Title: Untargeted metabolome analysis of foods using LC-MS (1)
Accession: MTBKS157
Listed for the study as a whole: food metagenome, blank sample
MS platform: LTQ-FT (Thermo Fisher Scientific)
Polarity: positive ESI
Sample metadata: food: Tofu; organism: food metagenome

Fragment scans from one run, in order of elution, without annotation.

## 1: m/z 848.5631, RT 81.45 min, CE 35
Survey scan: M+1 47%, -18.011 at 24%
[831.604, 100; 830.679, 21; 813.253, 12; 832.493, 8; 675.481, 8; 589.545, 4; 717.710, 4; 784.964, 3; 763.330, 3; 805.873, 3]

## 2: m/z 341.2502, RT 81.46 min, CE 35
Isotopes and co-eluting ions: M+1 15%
[323.337, 100; 247.285, 7; 135.142, 5; 149.088, 4; 120.886, 3; 305.276, 3; 146.949, 2]

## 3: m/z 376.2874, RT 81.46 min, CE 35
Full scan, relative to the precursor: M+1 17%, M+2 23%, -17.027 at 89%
[341.122, 100; 359.163, 56; 330.177, 14; 358.212, 14; 327.181, 13; 343.940, 11; 335.154, 11; 280.979, 10; 246.093, 9; 242.751, 8]

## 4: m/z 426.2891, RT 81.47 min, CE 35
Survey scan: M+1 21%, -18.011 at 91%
[407.739, 100; 390.239, 90; 372.141, 79; 372.809, 46; 297.309, 40; 248.073, 32; 354.966, 29; 336.129, 24; 265.883, 23; 319.743, 21]

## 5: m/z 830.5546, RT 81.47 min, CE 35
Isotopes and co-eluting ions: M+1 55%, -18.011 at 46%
[813.635, 100; 795.495, 70; 794.510, 70; 712.545, 60; 812.459, 58; 672.478, 41; 713.524, 34; 673.481, 29; 749.166, 6; 767.775, 5]

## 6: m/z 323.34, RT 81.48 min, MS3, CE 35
[305.253, 100; 247.150, 62; 245.225, 37; 169.109, 32; 197.129, 27; 253.032, 26; 183.071, 24; 287.273, 23; 157.143, 21; 276.971, 19]

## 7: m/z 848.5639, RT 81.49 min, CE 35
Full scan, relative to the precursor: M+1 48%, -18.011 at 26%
[830.502, 100; 829.727, 13; 812.296, 9; 794.493, 4; 831.608, 4; 674.107, 3; 448.452, 2]

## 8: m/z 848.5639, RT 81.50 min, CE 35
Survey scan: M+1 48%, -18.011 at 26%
[831.455, 100; 830.474, 45; 812.417, 23; 789.688, 15; 813.636, 14; 844.983, 8; 555.633, 6; 832.281, 5; 575.426, 5; 794.524, 5]

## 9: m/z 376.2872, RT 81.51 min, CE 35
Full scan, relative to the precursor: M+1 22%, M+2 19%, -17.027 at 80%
[341.322, 100; 359.057, 47; 358.105, 19; 366.793, 9; 140.905, 7; 340.656, 6; 327.312, 6; 249.089, 5; 345.344, 4; 175.872, 3]

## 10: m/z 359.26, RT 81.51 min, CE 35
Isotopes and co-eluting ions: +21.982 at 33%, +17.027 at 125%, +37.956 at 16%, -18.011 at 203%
[341.365, 100; 251.199, 22; 265.324, 6; 323.370, 4; 247.190, 4]

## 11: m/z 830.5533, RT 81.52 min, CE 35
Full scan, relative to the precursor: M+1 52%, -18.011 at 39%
[812.378, 100; 813.377, 85; 795.612, 80; 672.463, 74; 712.448, 64; 713.548, 46; 794.510, 41; 673.492, 38; 664.291, 17; 479.854, 12]

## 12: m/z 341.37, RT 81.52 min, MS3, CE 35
[323.420, 100; 214.999, 24; 259.074, 21; 247.459, 20; 169.292, 12; 151.263, 9; 148.996, 9; 305.267, 9; 233.331, 9; 135.024, 8]

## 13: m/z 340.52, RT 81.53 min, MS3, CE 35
[322.636, 100; 251.264, 48; 296.235, 32; 101.761, 27; 323.527, 19; 243.314, 18; 233.000, 10; 173.269, 9; 205.055, 6; 135.048, 5]

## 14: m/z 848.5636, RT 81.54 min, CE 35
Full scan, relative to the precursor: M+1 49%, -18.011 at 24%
[830.604, 100; 829.847, 10; 812.494, 9; 811.733, 6; 831.753, 6; 730.165, 3; 747.739, 3; 798.725, 3; 505.999, 3; 593.599, 3]

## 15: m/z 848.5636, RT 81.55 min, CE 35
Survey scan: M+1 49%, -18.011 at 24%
[831.561, 100; 830.577, 38; 832.458, 10; 812.785, 7; 813.865, 6; 589.400, 6; 723.865, 4; 794.126, 3; 735.564, 3; 519.654, 3]

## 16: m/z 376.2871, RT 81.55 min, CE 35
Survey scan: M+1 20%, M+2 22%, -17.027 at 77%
[341.156, 100; 327.023, 46; 359.149, 44; 347.274, 39; 358.323, 27; 259.217, 27; 298.698, 20; 265.250, 17; 178.995, 15; 123.042, 14]

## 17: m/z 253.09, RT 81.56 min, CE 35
[151.041, 100; 235.180, 80; 225.236, 32; 128.981, 24; 238.183, 21; 197.085, 17; 217.260, 15; 180.980, 14; 210.999, 13; 169.115, 10]

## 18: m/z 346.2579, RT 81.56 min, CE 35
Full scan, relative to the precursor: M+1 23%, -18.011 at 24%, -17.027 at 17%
[328.098, 100; 329.090, 97; 293.286, 86; 311.372, 31; 275.156, 29; 197.031, 26; 337.319, 26; 253.171, 25; 191.149, 24; 315.076, 21]

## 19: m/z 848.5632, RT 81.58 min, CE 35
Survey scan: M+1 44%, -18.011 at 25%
[830.451, 100; 812.288, 15; 831.495, 6; 672.464, 6; 794.331, 6; 753.210, 4; 461.780, 4; 355.353, 3; 659.167, 3; 691.106, 3]

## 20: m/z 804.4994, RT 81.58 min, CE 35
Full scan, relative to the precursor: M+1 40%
[786.374, 100; 768.498, 89; 668.388, 51; 628.487, 48; 646.345, 30; 750.392, 16; 645.600, 15; 627.520, 15; 505.386, 9; 685.941, 6]

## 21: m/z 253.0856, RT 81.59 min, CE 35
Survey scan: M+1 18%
[151.051, 100; 238.052, 32; 197.040, 30; 225.254, 29; 216.987, 24; 128.996, 16; 178.989, 13; 210.951, 13; 193.111, 13; 170.866, 10]

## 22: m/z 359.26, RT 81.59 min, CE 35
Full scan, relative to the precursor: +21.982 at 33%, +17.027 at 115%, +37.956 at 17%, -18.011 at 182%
[341.354, 100; 251.178, 29; 315.376, 4; 255.305, 2; 232.947, 2; 296.336, 2]

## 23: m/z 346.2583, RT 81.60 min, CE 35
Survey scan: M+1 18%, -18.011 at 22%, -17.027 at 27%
[328.243, 100; 328.897, 42; 293.170, 37; 279.225, 28; 311.061, 27; 211.018, 24; 275.133, 23; 297.076, 21; 193.181, 21; 309.847, 20]

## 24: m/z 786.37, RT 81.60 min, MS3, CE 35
[768.454, 100; 645.544, 51; 627.606, 25; 750.506, 12; 725.706, 9; 654.642, 5; 259.300, 4; 688.442, 3; 646.672, 3; 545.508, 3]

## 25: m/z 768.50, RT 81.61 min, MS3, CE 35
[627.526, 100; 750.533, 43; 505.449, 10; 474.372, 8; 277.353, 5; 247.170, 5; 442.786, 3]

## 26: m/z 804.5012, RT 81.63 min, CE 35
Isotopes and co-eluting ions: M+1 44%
[768.383, 100; 786.489, 95; 628.490, 56; 668.555, 52; 645.735, 35; 750.560, 34; 646.499, 30; 686.423, 19; 627.626, 17; 785.873, 13]

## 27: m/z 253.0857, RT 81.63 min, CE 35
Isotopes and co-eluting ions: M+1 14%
[235.057, 100; 151.027, 69; 217.049, 38; 225.037, 37; 197.176, 25; 238.062, 18; 167.024, 16; 152.048, 16; 188.989, 11; 135.110, 10]

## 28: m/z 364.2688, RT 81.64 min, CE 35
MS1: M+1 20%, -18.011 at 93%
[346.018, 100; 323.095, 32; 329.062, 28; 347.035, 23; 328.272, 17; 297.107, 16; 129.082, 16; 278.250, 13; 140.904, 11; 233.178, 11]

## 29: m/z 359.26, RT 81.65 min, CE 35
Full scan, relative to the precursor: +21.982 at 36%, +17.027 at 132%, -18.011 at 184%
[341.397, 100; 340.682, 45; 251.259, 26; 265.320, 9; 323.207, 5; 315.261, 4; 287.068, 3; 247.144, 3; 310.195, 3; 291.227, 3]

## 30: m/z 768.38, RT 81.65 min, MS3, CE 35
[750.278, 100; 627.535, 93; 670.704, 52; 505.337, 37; 456.246, 12; 751.130, 8; 669.538, 5; 609.565, 4]

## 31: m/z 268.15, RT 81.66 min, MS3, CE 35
[212.048, 100; 252.123, 5]

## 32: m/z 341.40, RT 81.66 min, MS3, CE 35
[323.318, 100; 251.249, 42; 187.151, 24; 233.042, 16; 135.134, 12; 158.960, 11; 132.960, 9; 170.838, 8; 172.944, 8; 293.783, 7]

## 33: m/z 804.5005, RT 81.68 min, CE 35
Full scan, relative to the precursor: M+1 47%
[786.456, 100; 768.404, 71; 668.469, 56; 628.543, 47; 750.555, 27; 645.748, 24; 646.416, 24; 627.733, 16; 686.297, 14; 505.380, 11]

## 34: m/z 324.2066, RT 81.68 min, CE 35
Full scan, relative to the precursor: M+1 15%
[268.235, 100; 212.243, 3]

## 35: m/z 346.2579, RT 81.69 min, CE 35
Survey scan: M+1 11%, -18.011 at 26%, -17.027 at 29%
[328.286, 100; 293.221, 48; 310.928, 45; 211.208, 44; 329.061, 42; 310.216, 35; 275.271, 29; 327.324, 28; 227.077, 25; 253.058, 24]

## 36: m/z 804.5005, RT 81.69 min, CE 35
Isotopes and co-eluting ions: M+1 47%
[769.482, 100; 787.419, 99; 786.387, 99; 768.497, 84; 628.427, 75; 668.479, 57; 646.203, 55; 647.393, 53; 669.593, 42; 629.534, 32]

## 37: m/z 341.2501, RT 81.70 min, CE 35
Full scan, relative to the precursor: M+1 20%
[325.276, 100; 307.235, 7; 283.288, 4; 324.179, 3; 247.197, 3; 294.060, 2]

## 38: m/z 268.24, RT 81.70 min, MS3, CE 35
[212.042, 100; 252.236, 8]

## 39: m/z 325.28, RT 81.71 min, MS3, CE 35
[307.274, 100; 247.288, 28; 185.094, 10; 229.218, 8; 171.182, 8; 289.136, 7; 169.189, 6; 182.979, 5; 249.366, 5; 162.983, 5]

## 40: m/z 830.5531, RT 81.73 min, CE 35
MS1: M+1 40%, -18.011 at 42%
[812.585, 100; 794.525, 56; 672.461, 44; 712.472, 29; 811.655, 21; 776.407, 17; 784.211, 5; 682.133, 3; 772.362, 3]

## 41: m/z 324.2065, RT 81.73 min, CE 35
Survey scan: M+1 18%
[268.143, 100; 212.146, 3]

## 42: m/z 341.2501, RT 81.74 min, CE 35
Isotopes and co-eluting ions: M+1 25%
[325.293, 100; 307.237, 8; 247.185, 3; 301.115, 2; 255.245, 2]

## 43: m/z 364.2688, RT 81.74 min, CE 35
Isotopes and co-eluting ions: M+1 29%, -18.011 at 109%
[346.168, 100; 347.149, 99; 323.173, 70; 152.053, 64; 219.132, 43; 165.117, 35; 328.224, 28; 329.078, 28; 297.296, 26; 315.176, 22]

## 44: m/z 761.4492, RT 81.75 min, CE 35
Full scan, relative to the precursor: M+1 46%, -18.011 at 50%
[743.515, 100; 724.949, 55; 589.252, 51; 607.282, 34; 373.363, 33; 596.501, 29; 490.184, 25; 744.314, 22; 639.470, 21; 310.081, 20]

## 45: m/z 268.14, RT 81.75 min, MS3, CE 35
[212.117, 100; 183.983, 7; 252.101, 5]

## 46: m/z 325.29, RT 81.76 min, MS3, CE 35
[307.274, 100; 171.160, 15; 219.162, 11; 225.575, 10; 134.892, 7; 247.276, 6; 130.564, 5; 180.964, 5; 169.341, 4; 291.362, 4]

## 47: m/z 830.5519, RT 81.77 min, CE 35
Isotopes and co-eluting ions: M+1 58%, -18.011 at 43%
[712.520, 100; 812.421, 75; 794.631, 56; 672.404, 47; 776.600, 12; 669.533, 9; 583.576, 5; 689.351, 4; 768.227, 3; 714.512, 2]

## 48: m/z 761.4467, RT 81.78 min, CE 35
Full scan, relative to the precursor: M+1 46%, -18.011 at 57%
[725.309, 100; 390.975, 97; 661.920, 73; 400.491, 65; 534.390, 57; 743.797, 54; 576.466, 52; 620.522, 46; 265.190, 44; 715.116, 42]

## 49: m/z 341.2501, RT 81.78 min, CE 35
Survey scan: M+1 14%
[325.257, 100; 307.317, 8; 283.215, 4; 294.141, 3]

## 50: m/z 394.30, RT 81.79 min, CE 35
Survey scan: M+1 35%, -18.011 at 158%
[376.210, 100; 341.254, 46; 338.199, 29; 377.239, 18; 169.118, 16; 257.149, 16; 359.144, 10; 123.085, 10; 210.052, 9; 345.200, 7]

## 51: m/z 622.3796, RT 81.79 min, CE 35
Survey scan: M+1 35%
[425.245, 100; 603.715, 14; 587.092, 11; 586.465, 11; 563.724, 8; 371.430, 6; 407.371, 6; 535.348, 6; 261.235, 4; 604.485, 3]

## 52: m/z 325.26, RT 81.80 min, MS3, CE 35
[307.197, 100; 247.281, 36; 94.855, 8; 255.204, 6; 185.078, 6; 198.234, 6; 171.044, 6; 183.129, 5; 283.385, 5; 172.998, 5]

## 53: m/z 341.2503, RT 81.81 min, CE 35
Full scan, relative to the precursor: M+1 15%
[323.280, 100]

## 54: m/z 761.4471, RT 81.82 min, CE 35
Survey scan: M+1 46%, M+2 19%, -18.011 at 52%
[725.273, 100; 742.744, 63; 594.211, 50; 744.653, 40; 743.359, 38; 447.413, 37; 418.129, 32; 717.224, 30; 395.259, 25; 609.362, 24]

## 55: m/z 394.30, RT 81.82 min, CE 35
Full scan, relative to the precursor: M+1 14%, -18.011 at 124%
[376.143, 100; 341.364, 65; 377.291, 28; 336.298, 17; 321.948, 13; 190.238, 12; 211.075, 12; 359.040, 11; 287.905, 11; 379.668, 10]

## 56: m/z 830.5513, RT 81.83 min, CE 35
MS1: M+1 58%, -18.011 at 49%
[812.561, 100; 794.459, 70; 712.354, 38; 672.341, 27; 776.445, 16; 548.073, 5; 811.318, 4; 674.666, 3; 741.528, 3; 471.770, 3]

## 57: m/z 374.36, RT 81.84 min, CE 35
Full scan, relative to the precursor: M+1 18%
[356.432, 100; 339.010, 6; 338.405, 6; 280.242, 3]

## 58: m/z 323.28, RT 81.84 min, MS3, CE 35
[305.236, 100; 247.290, 38; 169.038, 36; 245.306, 34; 183.121, 27; 295.197, 20; 197.051, 17; 281.372, 12; 287.271, 12; 149.117, 11]

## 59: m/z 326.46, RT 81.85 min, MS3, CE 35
[276.696, 100]

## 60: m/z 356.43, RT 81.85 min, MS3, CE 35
[338.508, 100; 312.560, 31; 280.244, 15; 294.471, 10; 326.561, 10; 296.519, 9; 347.292, 8; 105.786, 6; 137.164, 5; 85.490, 5]

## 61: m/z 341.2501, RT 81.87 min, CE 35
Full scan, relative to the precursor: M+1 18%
[323.253, 100; 247.263, 5; 305.188, 3; 135.067, 3; 217.107, 2]

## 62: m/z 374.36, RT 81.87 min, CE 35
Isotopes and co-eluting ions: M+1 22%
[326.351, 100; 356.421, 55; 330.309, 2]

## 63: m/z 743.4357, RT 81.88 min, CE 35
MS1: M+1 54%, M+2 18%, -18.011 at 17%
[599.459, 100; 725.031, 93; 627.588, 77; 483.390, 51; 601.705, 36; 523.842, 28; 671.310, 26; 681.108, 23; 725.727, 21; 667.719, 20]

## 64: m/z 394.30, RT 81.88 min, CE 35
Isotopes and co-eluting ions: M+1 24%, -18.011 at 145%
[377.033, 100; 341.376, 45; 323.380, 35; 295.706, 30; 338.275, 19; 362.983, 15; 214.995, 14; 199.984, 13; 230.940, 9; 367.150, 8]

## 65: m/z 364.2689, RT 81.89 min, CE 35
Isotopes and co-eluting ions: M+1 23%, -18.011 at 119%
[346.279, 100; 329.151, 36; 277.116, 34; 185.127, 26; 347.223, 23; 127.952, 20; 241.301, 20; 336.159, 19; 164.991, 18; 348.336, 13]

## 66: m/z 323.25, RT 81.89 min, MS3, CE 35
[305.277, 100; 245.322, 47; 247.350, 42; 295.475, 28; 197.070, 23; 149.041, 22; 287.139, 20; 182.997, 17; 279.244, 12; 117.019, 12]

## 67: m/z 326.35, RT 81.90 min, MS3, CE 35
[285.077, 100]

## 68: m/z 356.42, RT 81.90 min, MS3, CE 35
[338.339, 100; 312.371, 21; 296.369, 6; 117.971, 6; 105.986, 5; 292.213, 5; 158.898, 5; 136.142, 3; 318.541, 2; 111.889, 2]

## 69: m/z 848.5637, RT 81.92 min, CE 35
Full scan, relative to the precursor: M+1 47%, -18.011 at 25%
[830.591, 100; 812.501, 12; 829.396, 12; 794.470, 10; 811.780, 6; 770.734, 6; 712.811, 6; 813.255, 5; 569.733, 5; 805.500, 5]

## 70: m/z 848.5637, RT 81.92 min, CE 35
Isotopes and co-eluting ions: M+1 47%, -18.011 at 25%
[831.485, 100; 830.513, 24; 687.612, 12; 354.676, 9; 813.451, 8; 545.513, 6; 673.480, 6; 537.379, 5; 812.599, 4; 549.339, 3]

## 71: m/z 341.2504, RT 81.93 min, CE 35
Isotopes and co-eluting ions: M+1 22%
[323.243, 100; 247.302, 4; 305.214, 4; 134.965, 3; 217.186, 2]

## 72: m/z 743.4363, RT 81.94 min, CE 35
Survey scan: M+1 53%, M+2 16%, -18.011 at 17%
[461.216, 100; 423.287, 41; 524.739, 41; 665.149, 29]

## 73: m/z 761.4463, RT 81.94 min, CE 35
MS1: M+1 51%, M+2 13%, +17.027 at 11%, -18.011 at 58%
[581.538, 100; 743.949, 93; 520.399, 56; 562.722, 39; 582.311, 38; 724.669, 35; 726.738, 35; 744.989, 33; 663.759, 31; 567.860, 28]

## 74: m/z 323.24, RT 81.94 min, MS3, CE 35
[305.284, 100; 247.252, 34; 245.294, 32; 183.059, 28; 168.975, 24; 253.221, 16; 295.265, 15; 197.087, 14; 149.089, 12; 287.304, 12]

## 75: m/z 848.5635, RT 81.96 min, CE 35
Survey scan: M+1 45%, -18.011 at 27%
[830.485, 100; 812.442, 8; 831.342, 7; 712.244, 6; 690.541, 6; 483.492, 6; 816.608, 5; 730.542, 3; 499.943, 3; 789.329, 3]

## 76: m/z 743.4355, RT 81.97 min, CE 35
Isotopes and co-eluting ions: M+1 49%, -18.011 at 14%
[725.401, 100; 599.414, 81; 704.879, 11; 708.422, 9; 595.878, 8; 475.261, 8; 666.423, 7; 655.793, 7; 682.937, 6; 410.435, 6]

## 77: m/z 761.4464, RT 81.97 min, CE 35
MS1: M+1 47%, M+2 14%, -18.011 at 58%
[726.231, 100; 525.663, 85; 520.356, 61; 501.582, 45; 744.198, 43]

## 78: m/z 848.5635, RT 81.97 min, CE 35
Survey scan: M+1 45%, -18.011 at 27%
[831.678, 100; 831.017, 95; 358.793, 28; 813.481, 20; 677.407, 18; 417.727, 16; 713.511, 16; 803.332, 14; 812.507, 11; 589.456, 10]

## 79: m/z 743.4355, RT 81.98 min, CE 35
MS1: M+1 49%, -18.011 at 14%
[726.334, 100; 727.167, 88; 600.228, 81; 681.739, 57; 455.128, 44; 708.539, 40; 587.746, 38; 450.498, 26; 698.767, 23; 501.318, 22]

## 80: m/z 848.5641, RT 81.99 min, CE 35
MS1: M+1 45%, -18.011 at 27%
[830.521, 100; 816.349, 13; 471.225, 11; 695.439, 11; 672.817, 7; 476.065, 6; 256.207, 5; 813.740, 5; 812.578, 4; 794.476, 4]

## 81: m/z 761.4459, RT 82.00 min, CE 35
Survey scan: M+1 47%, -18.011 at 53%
[743.966, 100; 744.710, 47; 693.300, 36; 743.116, 28; 753.975, 27; 662.516, 25; 442.515, 22; 556.797, 20; 534.725, 18; 586.049, 17]

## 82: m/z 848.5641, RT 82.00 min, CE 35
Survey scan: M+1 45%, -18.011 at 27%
[831.504, 100; 813.310, 10; 795.643, 10; 768.738, 8; 705.783, 7; 819.310, 5; 740.043, 5; 830.457, 4; 652.628, 3; 307.179, 3]

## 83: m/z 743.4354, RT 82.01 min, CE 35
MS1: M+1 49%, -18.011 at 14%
[727.392, 100; 600.296, 56; 726.408, 34; 626.678, 19; 561.647, 15; 447.199, 14; 698.188, 11; 723.817, 10; 634.611, 10; 551.460, 9]

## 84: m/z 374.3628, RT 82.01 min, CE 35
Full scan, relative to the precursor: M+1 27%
[326.398, 100; 356.436, 82; 338.377, 6; 122.108, 4; 325.117, 3; 357.351, 3; 118.030, 2]

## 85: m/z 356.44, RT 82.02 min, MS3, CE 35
[338.503, 100; 312.592, 10; 280.517, 6; 349.166, 5]

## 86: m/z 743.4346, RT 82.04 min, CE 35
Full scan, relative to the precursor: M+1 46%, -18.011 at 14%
[727.327, 100; 600.473, 84; 683.102, 67; 709.115, 37; 619.188, 36; 726.327, 35; 652.481, 31; 592.446, 28; 307.123, 27; 437.421, 21]

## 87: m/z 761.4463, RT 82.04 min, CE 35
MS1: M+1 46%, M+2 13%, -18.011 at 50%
[665.694, 100; 745.070, 97; 686.544, 76; 713.250, 54; 567.853, 45; 593.819, 43; 744.282, 42; 733.433, 30; 517.624, 27; 743.135, 24]

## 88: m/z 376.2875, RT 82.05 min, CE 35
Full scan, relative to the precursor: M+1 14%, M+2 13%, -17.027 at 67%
[341.267, 100; 357.423, 76; 358.759, 70; 356.147, 23; 226.206, 19; 339.669, 12; 359.726, 8; 301.216, 7; 347.944, 6; 273.168, 5]

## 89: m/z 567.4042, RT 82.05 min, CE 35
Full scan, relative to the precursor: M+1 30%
[549.093, 100; 482.154, 24; 393.407, 14; 351.209, 14; 423.201, 13; 405.403, 12; 353.192, 11; 375.821, 11; 510.477, 11; 463.427, 10]

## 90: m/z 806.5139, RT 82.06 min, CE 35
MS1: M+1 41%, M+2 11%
[788.294, 100; 770.402, 52; 670.309, 32; 752.542, 27; 630.484, 22; 629.581, 13; 688.477, 11; 611.572, 11; 648.234, 8; 665.365, 7]

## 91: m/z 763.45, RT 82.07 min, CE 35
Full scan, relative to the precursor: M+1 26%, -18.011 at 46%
[619.735, 100; 617.434, 81; 745.561, 75; 657.595, 49; 586.093, 32; 727.156, 31; 725.417, 26; 585.077, 25; 383.354, 21; 653.578, 20]

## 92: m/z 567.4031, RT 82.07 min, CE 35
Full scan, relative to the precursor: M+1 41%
[406.367, 100; 455.438, 72; 548.237, 61; 507.668, 56; 321.282, 54; 549.445, 41; 428.952, 37; 393.111, 35; 394.894, 35; 525.920, 34]

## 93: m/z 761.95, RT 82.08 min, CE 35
[743.210, 100; 742.424, 33; 664.476, 30; 581.441, 11; 597.594, 10; 441.276, 9; 393.215, 8; 327.113, 8; 591.303, 6; 423.277, 6]

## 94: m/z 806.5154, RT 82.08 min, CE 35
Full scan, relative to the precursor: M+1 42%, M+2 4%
[788.339, 100; 770.541, 100; 670.436, 62; 630.494, 36; 752.719, 27; 688.598, 25; 648.381, 23; 629.559, 22; 769.857, 21; 647.697, 20]

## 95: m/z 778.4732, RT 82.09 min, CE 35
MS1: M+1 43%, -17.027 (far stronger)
[760.485, 100; 661.134, 75; 672.410, 74; 719.081, 47; 734.829, 44; 619.746, 43; 481.763, 37; 761.664, 34; 759.398, 29; 536.848, 26]

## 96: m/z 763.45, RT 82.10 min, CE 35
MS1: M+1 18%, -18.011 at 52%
[744.663, 100; 617.428, 83; 746.148, 69; 381.284, 67; 665.661, 61; 717.709, 59; 618.375, 57; 547.315, 51; 393.449, 46; 401.853, 45]

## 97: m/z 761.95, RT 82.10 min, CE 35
[743.132, 100; 423.387, 31; 617.180, 22; 584.868, 13; 581.267, 11; 744.020, 11; 664.251, 7; 599.282, 7; 725.167, 5; 673.072, 4]

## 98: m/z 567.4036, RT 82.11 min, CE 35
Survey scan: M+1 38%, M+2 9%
[549.544, 100; 386.956, 22; 409.053, 20; 423.161, 17; 177.123, 9; 284.221, 9; 346.355, 8; 468.022, 8; 550.538, 8]

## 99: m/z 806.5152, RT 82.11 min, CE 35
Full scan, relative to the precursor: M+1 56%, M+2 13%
[770.515, 100; 788.504, 48; 670.448, 34; 752.692, 19; 648.501, 18; 627.752, 15; 687.828, 13; 688.475, 10; 642.007, 9; 656.314, 7]

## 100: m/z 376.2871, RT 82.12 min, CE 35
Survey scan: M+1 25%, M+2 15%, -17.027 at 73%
[359.028, 100; 341.322, 67; 226.277, 12; 249.166, 10; 346.346, 9; 313.277, 9; 277.185, 9; 334.262, 8; 309.121, 7; 345.153, 7]

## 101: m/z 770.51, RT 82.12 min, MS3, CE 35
[629.409, 100; 752.421, 63; 320.397, 22; 489.455, 17; 734.586, 16; 507.433, 14; 264.056, 10; 505.554, 7; 709.774, 7; 711.655, 5]

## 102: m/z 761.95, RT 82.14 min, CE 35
[743.247, 100; 664.399, 14; 423.394, 14; 617.444, 13; 584.987, 12; 581.410, 12; 725.320, 10; 599.307, 9; 616.687, 8; 441.183, 5]

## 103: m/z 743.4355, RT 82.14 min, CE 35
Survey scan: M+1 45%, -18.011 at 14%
[497.202, 100; 308.821, 87; 385.912, 87; 659.976, 55; 373.802, 44; 684.543, 35; 728.394, 31]

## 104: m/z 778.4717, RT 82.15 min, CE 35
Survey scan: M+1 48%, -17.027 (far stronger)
[666.442, 100; 742.434, 70; 743.160, 54; 375.261, 29; 760.593, 29; 253.141, 22; 617.615, 17; 472.447, 17; 722.810, 16; 581.636, 16]

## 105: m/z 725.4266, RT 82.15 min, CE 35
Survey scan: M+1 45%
[581.436, 100; 706.351, 5; 655.652, 4; 547.615, 3; 405.243, 3; 647.316, 3; 583.815, 2; 563.571, 2]

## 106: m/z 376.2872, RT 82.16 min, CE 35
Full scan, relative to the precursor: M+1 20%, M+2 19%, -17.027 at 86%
[341.359, 100; 327.295, 100; 359.011, 65; 349.427, 13; 331.391, 12; 305.163, 11; 175.050, 9; 358.319, 8; 317.687, 7; 226.007, 7]

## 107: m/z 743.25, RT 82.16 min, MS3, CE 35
[347.061, 100]

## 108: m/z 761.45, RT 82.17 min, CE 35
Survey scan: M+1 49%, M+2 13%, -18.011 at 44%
[743.306, 100; 323.208, 22; 686.079, 21; 744.203, 19; 507.175, 17; 725.744, 16; 585.339, 15; 423.680, 11; 616.985, 10; 567.402, 9]

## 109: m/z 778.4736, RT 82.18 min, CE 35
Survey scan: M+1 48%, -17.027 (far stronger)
[760.257, 100; 637.404, 31; 748.271, 22; 683.321, 21; 606.720, 20; 591.258, 16; 544.465, 14; 742.732, 11; 734.511, 10; 449.684, 9]

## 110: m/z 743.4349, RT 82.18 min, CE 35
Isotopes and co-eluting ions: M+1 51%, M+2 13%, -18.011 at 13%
[727.138, 100; 728.155, 62; 640.143, 56; 419.210, 45; 634.892, 40; 604.540, 27; 560.625, 21; 578.614, 21; 521.652, 20; 647.303, 19]

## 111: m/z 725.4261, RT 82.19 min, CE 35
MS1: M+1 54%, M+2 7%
[581.452, 100; 707.415, 13; 599.487, 10; 703.231, 6; 525.776, 6; 589.457, 5; 241.175, 4; 390.988, 3]

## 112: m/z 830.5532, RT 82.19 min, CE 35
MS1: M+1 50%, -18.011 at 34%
[812.561, 100; 712.463, 77; 672.487, 47; 794.684, 36; 794.003, 22; 776.451, 11; 811.941, 6; 767.299, 5; 732.412, 4; 784.507, 3]

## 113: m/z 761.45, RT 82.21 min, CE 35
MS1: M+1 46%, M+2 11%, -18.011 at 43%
[743.190, 100; 617.326, 37; 585.053, 18; 599.168, 16; 744.393, 15; 423.251, 15; 581.233, 12; 742.517, 11; 610.985, 8; 443.302, 7]

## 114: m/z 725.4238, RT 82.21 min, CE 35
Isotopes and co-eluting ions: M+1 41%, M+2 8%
[581.424, 100; 707.056, 5; 597.503, 4; 405.087, 3; 443.449, 2; 257.245, 2]

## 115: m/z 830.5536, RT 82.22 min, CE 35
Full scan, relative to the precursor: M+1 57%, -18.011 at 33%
[812.681, 100; 712.542, 75; 794.385, 71; 672.379, 69; 812.069, 55; 784.547, 19; 776.592, 6; 500.176, 6; 786.808, 6; 518.499, 4]

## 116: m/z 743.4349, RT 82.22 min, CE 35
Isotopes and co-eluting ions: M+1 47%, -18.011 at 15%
[285.828, 100; 727.396, 100; 399.377, 93; 366.428, 91; 716.475, 78; 728.798, 77; 645.459, 70; 728.164, 65; 685.740, 60; 354.265, 49]

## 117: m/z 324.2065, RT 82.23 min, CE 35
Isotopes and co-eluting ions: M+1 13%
[268.115, 100; 212.125, 3]

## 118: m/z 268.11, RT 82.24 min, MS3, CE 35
[212.041, 100; 252.256, 5]
